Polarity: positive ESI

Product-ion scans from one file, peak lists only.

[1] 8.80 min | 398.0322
strong (>30%): 144.1017 282.0453 342.0662
weak (<5%): 126.9824 179.0402 185.8571 198.9718 211.9352 220.1971 252.9493 315.8633 342.1645

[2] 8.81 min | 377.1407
strong (>30%): 211.1055 331.1479
medium (5-30%): 96.9218 143.0313 169.0949 243.0652 287.0547
weak (<5%): 100.8702 150.0524 209.8625 216.8860 225.0550 262.2447 269.0444 295.1261 310.9731 319.3557 351.1349

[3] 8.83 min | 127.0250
strong (>30%): 75.0756
medium (5-30%): 122.0843

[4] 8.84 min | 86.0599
strong (>30%): 83.0683

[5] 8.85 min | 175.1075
strong (>30%): 167.9648
medium (5-30%): 125.1072 168.1496 168.1576
weak (<5%): 126.1106 168.1019

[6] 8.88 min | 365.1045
strong (>30%): 185.0919
medium (5-30%): 132.0654 157.0970 160.0602 318.0869 318.1283
weak (<5%): 128.0703

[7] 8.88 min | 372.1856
strong (>30%): 212.0947 235.0208
medium (5-30%): 260.0647 278.0757
weak (<5%): 226.2075 234.1696

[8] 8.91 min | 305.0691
strong (>30%): 148.9645 163.9753 164.9301 197.9631 284.9947
medium (5-30%): 116.9924 132.0033 165.9910 195.9476 266.8782
weak (<5%): 110.9310 117.9875 119.9855 141.9933

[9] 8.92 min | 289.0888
strong (>30%): 125.0208 184.0943
weak (<5%): 147.0027

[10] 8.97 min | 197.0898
strong (>30%): 125.1074 126.0914 185.1285
medium (5-30%): 100.0757 143.1179 185.1036
weak (<5%): 98.0600 141.1387 167.0531

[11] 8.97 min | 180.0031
strong (>30%): 86.0963 132.1017

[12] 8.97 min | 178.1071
strong (>30%): 172.1078
medium (5-30%): 115.0864 126.1025
weak (<5%): 116.0703

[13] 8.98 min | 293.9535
strong (>30%): 140.0367
weak (<5%): 76.0937 84.0097 93.0572 161.2020 272.1496 280.7859

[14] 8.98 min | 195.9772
strong (>30%): 86.0964 124.9998 184.0734
weak (<5%): 75.0756 121.0811 184.1237

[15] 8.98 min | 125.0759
strong (>30%): 75.0756 121.0809
medium (5-30%): 121.0397 121.0470 121.0509 121.0875 121.0940

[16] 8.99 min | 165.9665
strong (>30%): 160.0966
weak (<5%): 88.0755

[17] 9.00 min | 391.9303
strong (>30%): 104.9922 173.0296 186.9952
medium (5-30%): 172.9795
weak (<5%): 90.9765 172.9932

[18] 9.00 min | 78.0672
strong (>30%): 75.0757 75.0998

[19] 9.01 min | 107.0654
strong (>30%): 104.1070

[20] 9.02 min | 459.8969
strong (>30%): 197.1012
medium (5-30%): 179.0906 219.0829 371.1626 371.2397

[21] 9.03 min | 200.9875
strong (>30%): 102.0550 189.0871
weak (<5%): 114.0551 130.0738 143.0816 145.0972

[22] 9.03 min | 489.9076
strong (>30%): 249.0950 383.1528
weak (<5%): 99.0441 365.1424

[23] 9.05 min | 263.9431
strong (>30%): 240.1099
medium (5-30%): 99.0094 193.0883 222.0863
weak (<5%): 138.1027 240.2329

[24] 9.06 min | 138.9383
strong (>30%): 87.0997 133.0840
medium (5-30%): 86.0963 116.0575 118.0604
weak (<5%): 85.0840 133.1051

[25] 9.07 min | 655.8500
strong (>30%): 184.0732 285.1226 301.1174 303.1331
medium (5-30%): 104.1068 166.0862 194.0811 255.1124 284.1149 302.1252 478.3282 496.0772 496.3390
weak (<5%): 243.1123 283.1066 478.1956

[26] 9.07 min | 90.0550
strong (>30%): 86.9085

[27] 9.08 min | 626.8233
strong (>30%): 152.0704 194.0810 287.1383 299.1382
medium (5-30%): 166.0861 227.1174 269.1278
weak (<5%): 193.0967 300.1415 379.1832

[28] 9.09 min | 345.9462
strong (>30%): 172.0293
medium (5-30%): 94.0685 99.0916 115.9793 116.9506 128.0031 130.9662 133.9897 174.0086 174.0451 200.9720 216.0189 218.0346 220.0135
weak (<5%): 75.9019 89.9396 116.9872 118.9150 131.0028 165.8569 260.0448

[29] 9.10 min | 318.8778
strong (>30%): 160.0605
medium (5-30%): 132.0656 293.0977
weak (<5%): 247.0923

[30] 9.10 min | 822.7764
strong (>30%): 120.9663 202.9694 268.9982 284.9721
medium (5-30%): 186.9955
weak (<5%): 104.9922

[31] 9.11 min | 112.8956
strong (>30%): 80.0494 108.0443 108.0807
medium (5-30%): 90.0359

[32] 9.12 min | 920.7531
strong (>30%): 136.9403 138.9384 234.9173 236.9151
medium (5-30%): 238.9129 334.8920
weak (<5%): 140.9366 332.8940 336.8901

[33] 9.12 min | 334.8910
strong (>30%): 169.0946 253.1154 298.1365
medium (5-30%): 152.0317 280.1261 281.1102
weak (<5%): 152.0680 177.0326 235.1052

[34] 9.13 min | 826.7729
strong (>30%): 136.9403 138.9384 234.9171 236.9151
medium (5-30%): 122.9244 218.9432 220.9016 220.9412 222.8996 238.9127 318.9178 334.8918
weak (<5%): 140.9363 316.9199 318.8788 320.8765 332.8934

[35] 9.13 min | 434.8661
strong (>30%): 200.0404
medium (5-30%): 240.0326

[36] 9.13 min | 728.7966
strong (>30%): 337.0484
medium (5-30%): 265.0641 283.0741 309.0536
weak (<5%): 277.0271

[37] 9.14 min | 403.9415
strong (>30%): 287.0542 305.0647 331.0440
medium (5-30%): 225.0543 243.0646 260.1234 261.0752 269.0434 305.0267 328.0804 349.0164 349.0535 372.0710
weak (<5%): 233.0422 245.0439

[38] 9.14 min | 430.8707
strong (>30%): 359.0062 359.2394
medium (5-30%): 247.0920 298.9850 313.0008
weak (<5%): 143.0813 254.9957 269.0110 315.0168 340.9958

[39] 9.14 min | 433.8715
strong (>30%): 165.9665
medium (5-30%): 136.9400

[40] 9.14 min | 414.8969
strong (>30%): 104.9922 105.9955 186.9952 187.9985
medium (5-30%): 270.0014
weak (<5%): 268.9978
